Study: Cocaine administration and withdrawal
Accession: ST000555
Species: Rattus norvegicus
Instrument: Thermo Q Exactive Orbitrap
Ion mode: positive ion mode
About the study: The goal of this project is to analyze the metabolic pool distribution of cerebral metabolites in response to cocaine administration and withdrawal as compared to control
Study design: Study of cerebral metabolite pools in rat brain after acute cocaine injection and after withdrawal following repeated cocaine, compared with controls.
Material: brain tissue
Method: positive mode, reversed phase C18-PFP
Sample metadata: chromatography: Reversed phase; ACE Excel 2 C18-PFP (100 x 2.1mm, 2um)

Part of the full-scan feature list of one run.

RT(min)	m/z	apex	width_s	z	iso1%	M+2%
2.72	754.3	3.7e4	1	-	-	-
2.72	611.8	3.6e4	2	-	-	-
2.72	580.5	3.3e4	3	-	-	-
2.72	724.4	3.2e4	8	-	-	-
2.73	722.7	8.2e4	2	-	-	-
2.73	723.8	8.0e4	4	-	-	-
2.73	896.1	5.8e4	3	-	-	-
2.73	608.3	3.6e4	3	-	-	-
2.73	460.7	3.6e4	2	-	-	-
2.73	769.9	3.3e4	4	-	-	-
2.73	472.1	3.0e4	4	-	-	-
2.73	526.3	1.1e5	2	-	-	-
2.73	723.1	9.6e4	2	-	-	-
2.73	346.0	5.3e4	3	-	-	-
2.73	896.5	5.2e4	6	-	-	-
2.73	690.6	4.7e4	2	-	-	-
2.73	720.9	4.3e4	2	-	-	-
2.73	594.7	3.4e4	2	-	-	-
2.74	343.6	1.2e5	3	-	-	-
2.74	367.9	9.9e4	2	-	-	-
2.74	156.2	7.7e4	2	-	-	-
2.74	701.1	6.6e4	4	-	-	-
2.74	994.2	6.4e4	2	-	-	-
2.74	231.3	6.0e4	3	-	-	-
2.74	919.7	5.8e4	2	-	-	-
2.74	183.1	5.8e4	6	-	-	-
2.74	349.9	5.6e4	2	-	-	-
2.74	887.1	5.2e4	5	-	-	-
2.74	948.5	4.8e4	4	1	35	-
2.74	352.9	4.7e4	3	-	-	-
2.74	368.9	4.7e4	2	-	-	-
2.74	738.5	4.1e4	5	-	-	-
2.74	369.9	4.0e4	2	-	-	-
2.74	703.2	4.0e4	1	-	-	-
2.74	689.6	3.7e4	5	-	-	-
2.74	849.6	3.6e4	2	-	-	-
2.74	858.0	3.4e4	4	-	-	-
2.75	347.8	9.3e4	2	-	-	-
2.75	243.2	7.2e4	4	-	-	-
2.75	350.9	7.1e4	2	-	-	-
2.75	344.0	6.8e4	3	-	-	-
2.75	994.8	5.9e4	4	1	64	-
2.75	877.8	5.8e4	3	-	-	-
2.75	343.2	5.6e4	3	-	-	-
2.75	915.5	5.0e4	3	-	-	-
2.75	761.2	4.9e4	5	-	-	-
2.75	259.8	4.8e4	2	-	-	-
2.75	822.6	4.1e4	2	-	-	-
2.75	662.7	4.1e4	2	-	-	-
2.75	906.9	4.1e4	2	-	-	-
2.75	899.8	4.0e4	4	-	-	-
2.75	851.4	3.8e4	3	-	-	-
2.75	752.0	3.6e4	5	-	-	-
2.75	856.4	3.4e4	2	-	-	-
2.75	374.3	3.2e4	7	-	-	-
2.75	939.1	1.2e5	2	1	53	26
2.75	954.4	6.8e4	2	1	62	-
2.75	882.6	5.4e4	4	-	-	-
2.75	748.0	5.0e4	4	-	-	-
2.75	834.6	4.7e4	3	-	-	-
2.75	331.0	4.5e4	4	-	-	-
2.75	760.2	3.8e4	4	-	-	-
2.75	960.9	3.8e4	3	1	59	-
2.75	713.1	3.2e4	3	-	-	-
2.76	466.4	9.8e4	4	-	-	-
2.76	693.0	7.1e4	2	1	35	-
2.76	577.5	5.9e4	2	-	-	-
2.76	947.7	5.6e4	4	-	-	-
2.76	719.0	4.9e4	3	1	55	-
2.76	367.1	4.6e4	4	-	-	-
2.76	658.4	4.5e4	11	-	-	-
2.76	560.5	4.5e4	6	-	-	-
2.76	863.5	4.5e4	3	-	-	-
2.76	722.3	3.9e4	2	-	-	-
2.76	707.1	3.6e4	2	-	-	-
2.76	721.4	3.5e4	2	-	-	-
2.77	573.4	9.4e4	1	-	-	-
2.77	692.3	6.8e4	4	-	-	-
2.77	543.4	6.6e4	3	-	-	-
2.77	697.3	6.6e4	3	-	-	-
2.77	990.1	5.8e4	5	-	-	-
2.77	823.8	5.5e4	5	-	-	-
2.77	659.0	4.5e4	3	-	-	-
2.77	554.7	4.4e4	4	-	-	-
2.77	892.7	4.3e4	3	1	61	-
2.77	710.2	3.5e4	4	-	-	-
2.77	568.5	3.3e4	3	-	-	-
2.77	569.5	3.2e4	2	-	-	-
2.78	496.3	9.2e4	4	-	-	-
2.78	662.2	8.0e4	3	-	-	-
2.78	672.3	6.7e4	2	-	-	-
2.78	646.6	6.1e4	2	-	-	-
2.78	673.8	5.1e4	2	-	-	-
2.78	527.5	4.8e4	4	-	-	-
2.78	165.0	4.4e4	45	-	-	-
2.78	840.9	4.4e4	6	-	-	-
2.78	839.6	3.7e4	4	-	-	-
2.78	684.6	3.7e4	4	-	-	-
2.78	709.4	3.7e4	4	-	-	-
2.78	895.7	3.6e4	3	-	-	-
2.78	407.3	3.5e4	2	-	-	-
2.78	617.5	3.2e4	3	-	-	-
2.78	555.2	3.1e4	3	-	-	-
2.78	824.2	1.0e5	2	-	-	-
2.78	396.7	7.6e4	4	1	38	-
2.78	162.1	6.3e4	7	-	-	-
2.78	148.2	4.3e4	8	-	-	-
2.78	665.8	3.9e4	3	-	-	-
2.78	695.4	3.7e4	6	-	-	-
2.78	666.8	3.2e4	4	-	-	-
2.79	149.1	9.9e4	8	-	-	-
2.79	659.9	9.2e4	3	-	-	-
2.79	824.7	8.5e4	4	1	26	-
2.79	741.2	7.1e4	2	-	-	-
2.79	792.1	5.5e4	3	-	-	-
2.79	267.2	4.6e4	3	-	-	-
2.79	901.6	3.2e4	6	-	-	-
2.79	836.9	5.2e4	8	-	-	-
2.79	622.2	4.8e4	3	1	56	-
2.79	800.1	4.8e4	3	-	-	-
2.79	897.8	4.3e4	4	-	-	-
2.79	334.2	3.8e4	2	-	-	-
2.79	302.4	3.8e4	3	-	-	-
2.79	553.7	3.6e4	4	-	-	-
2.79	558.3	3.5e4	2	-	-	-
2.79	595.9	3.5e4	6	-	-	-
2.80	238.2	1.1e5	2	1	26	-
2.80	643.2	7.7e4	4	1	35	-
2.80	301.3	6.3e4	4	-	-	-
2.80	632.6	5.8e4	2	-	-	-
2.80	754.7	3.9e4	5	-	-	-
2.80	240.2	3.8e4	3	-	-	-
2.80	531.1	3.7e4	4	-	-	-
2.80	765.1	3.4e4	5	-	-	-
2.80	715.0	3.1e4	6	-	-	-
2.80	749.9	3.0e4	5	-	-	-
2.81	593.7	8.0e4	2	-	-	-
2.81	323.1	7.4e4	2	1	28	-
2.81	563.5	7.3e4	6	1	34	-
2.81	929.3	4.2e4	5	1	57	-
2.81	633.6	3.9e4	4	-	-	-
2.81	435.3	3.6e4	3	-	-	-
2.81	647.4	3.5e4	4	-	-	-
2.81	473.2	3.5e4	3	-	-	-
2.81	907.3	3.3e4	3	-	-	-
2.81	756.3	3.3e4	8	-	-	-
2.81	848.3	3.1e4	4	-	-	-
2.81	714.3	1.1e5	2	-	-	-
2.81	563.7	8.5e4	5	1	29	-
2.81	750.9	7.4e4	2	-	-	-
2.81	536.6	6.8e4	5	-	-	-
2.81	161.1	5.8e4	3	-	-	-
2.81	706.6	5.5e4	3	-	-	-
2.81	753.5	4.8e4	3	-	-	-
2.81	694.7	4.1e4	4	-	-	-
2.81	602.4	4.1e4	7	-	-	-
2.81	179.2	3.1e4	5	-	-	-
2.81	635.8	3.1e4	4	-	-	-
2.82	178.1	1.1e5	2	-	-	-
2.82	819.1	9.9e4	2	-	-	-
2.82	619.7	8.1e4	2	-	-	-
2.82	664.6	6.5e4	2	-	-	-
2.82	742.5	6.3e4	4	1	41	-
2.82	971.5	6.0e4	3	-	-	-
2.82	531.8	5.8e4	4	-	-	-
2.82	745.4	4.8e4	2	1	64	-
2.82	578.8	4.5e4	4	-	-	-
2.82	803.1	4.4e4	2	-	-	-
2.82	603.0	4.4e4	3	-	-	-
2.82	321.3	4.3e4	4	-	-	-
2.82	558.7	4.0e4	2	-	-	-
2.82	596.9	3.8e4	4	-	-	-
2.82	755.3	3.8e4	3	-	-	-
2.82	780.3	3.5e4	5	-	-	-
2.82	769.2	3.4e4	3	-	-	-
2.82	763.6	3.3e4	4	1	77	-
2.82	721.7	3.2e4	2	-	-	-
2.82	459.1	3.2e4	4	-	-	-
2.82	551.3	3.1e4	7	-	-	-
2.82	144.2	3.0e4	7	-	-	-
2.83	393.9	1.1e5	4	-	-	-
2.83	429.1	7.5e4	3	-	-	-
2.83	982.6	6.8e4	3	1	39	-
2.83	371.2	5.0e4	3	1	29	-
2.83	653.2	4.5e4	5	-	-	-
2.83	600.8	4.2e4	3	-	-	-
2.83	393.1	4.2e4	3	-	-	-
2.83	980.9	4.1e4	2	-	-	-
2.83	575.4	3.9e4	3	-	-	-
2.83	402.2	3.6e4	2	-	-	-
2.83	686.9	3.4e4	3	-	-	-
2.83	451.2	3.3e4	6	-	-	-
2.83	710.8	3.3e4	3	-	-	-
2.84	521.9	7.6e4	4	-	-	-
2.84	869.1	6.5e4	3	-	-	-
2.84	882.1	5.4e4	4	-	-	-
2.84	257.2	5.3e4	3	-	-	-
2.84	872.6	5.2e4	5	-	-	-
2.84	693.4	5.0e4	4	-	-	-
2.84	533.6	4.5e4	3	-	-	-
